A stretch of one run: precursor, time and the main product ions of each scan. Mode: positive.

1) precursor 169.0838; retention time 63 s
84.939 -- 100 / 85.885 -- 7 / 96.064 -- 8 / 98.041 -- 8 / 110.042 -- 5 / 111.075 -- 7 / 121.066 -- 8 / 141.954 -- 19

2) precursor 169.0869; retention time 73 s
81.921 -- 4 / 84.916 -- 18 / 84.940 -- 100 / 95.012 -- 10 / 98.042 -- 6 / 102.951 -- 8 / 110.960 -- 7 / 118.927 -- 8 / 122.067 -- 6 / 141.089 -- 10 / 150.960 -- 7

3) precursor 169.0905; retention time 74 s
80.926 -- 13 / 82.922 -- 9 / 84.941 -- 100 / 86.974 -- 9 / 88.885 -- 7 / 88.934 -- 7 / 109.050 -- 9 / 122.072 -- 8 / 125.972 -- 8 / 139.017 -- 7 / 141.087 -- 12 / 150.962 -- 11 / 151.956 -- 10 / 169.092 -- 14

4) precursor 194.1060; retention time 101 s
98.041 -- 9 / 107.028 -- 15 / 120.062 -- 5 / 122.072 -- 7 / 123.065 -- 5 / 135.029 -- 100 / 136.033 -- 5 / 140.898 -- 6 / 157.861 -- 6 / 165.927 -- 11 / 168.912 -- 5 / 174.924 -- 5 / 180.938 -- 5 / 194.104 -- 20

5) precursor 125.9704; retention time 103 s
84.060 -- 10 / 84.939 -- 100 / 86.039 -- 5 / 91.033 -- 10 / 95.012 -- 7 / 97.010 -- 8 / 103.929 -- 11 / 106.942 -- 8 / 107.034 -- 13 / 110.974 -- 11

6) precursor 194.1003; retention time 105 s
82.912 -- 6 / 89.018 -- 8 / 103.937 -- 7 / 104.948 -- 8 / 105.051 -- 8 / 107.027 -- 15 / 107.072 -- 8 / 124.095 -- 7 / 128.923 -- 7 / 135.029 -- 100 / 136.035 -- 10 / 169.902 -- 7 / 170.950 -- 8 / 194.104 -- 20

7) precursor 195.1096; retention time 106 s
107.032 -- 23 / 120.921 -- 11 / 122.958 -- 10 / 135.028 -- 100 / 136.034 -- 14 / 140.933 -- 10 / 154.061 -- 26 / 163.022 -- 11 / 166.989 -- 10 / 167.068 -- 11 / 174.963 -- 13 / 183.923 -- 11 / 185.058 -- 9 / 185.914 -- 10

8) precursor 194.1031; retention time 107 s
89.920 -- 7 / 91.032 -- 12 / 97.978 -- 7 / 105.052 -- 14 / 107.031 -- 89 / 134.902 -- 10 / 135.028 -- 100 / 135.948 -- 8 / 136.030 -- 15 / 152.031 -- 7 / 170.931 -- 9 / 172.964 -- 11 / 192.161 -- 8 / 194.100 -- 10

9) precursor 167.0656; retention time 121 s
79.930 -- 5 / 80.927 -- 5 / 81.995 -- 4 / 84.941 -- 100 / 100.933 -- 4 / 102.951 -- 14 / 103.034 -- 4 / 120.065 -- 14 / 130.138 -- 7 / 139.106 -- 6 / 140.991 -- 5 / 141.958 -- 6

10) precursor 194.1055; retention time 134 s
107.031 -- 65 / 107.940 -- 5 / 118.902 -- 5 / 121.058 -- 5 / 135.028 -- 100 / 136.034 -- 5 / 141.956 -- 6 / 151.046 -- 6 / 151.888 -- 5 / 153.009 -- 5 / 165.911 -- 6 / 186.921 -- 11 / 190.963 -- 6

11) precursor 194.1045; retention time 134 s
81.048 -- 7 / 84.935 -- 10 / 86.931 -- 11 / 107.031 -- 82 / 109.057 -- 7 / 114.989 -- 7 / 118.938 -- 6 / 135.029 -- 100 / 147.948 -- 9 / 151.006 -- 6 / 151.952 -- 7 / 152.045 -- 9 / 170.955 -- 9 / 177.008 -- 6

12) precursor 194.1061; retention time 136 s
98.041 -- 5 / 98.997 -- 6 / 100.913 -- 6 / 107.031 -- 87 / 108.035 -- 23 / 118.056 -- 5 / 118.905 -- 9 / 132.887 -- 5 / 134.868 -- 7 / 135.028 -- 100 / 136.030 -- 6 / 140.909 -- 6 / 140.944 -- 5 / 194.108 -- 19

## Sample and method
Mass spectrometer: maXis
This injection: method: polar C18 reverse phase, positive ESI, maXis Q-ToF; run type: pooled QC
Data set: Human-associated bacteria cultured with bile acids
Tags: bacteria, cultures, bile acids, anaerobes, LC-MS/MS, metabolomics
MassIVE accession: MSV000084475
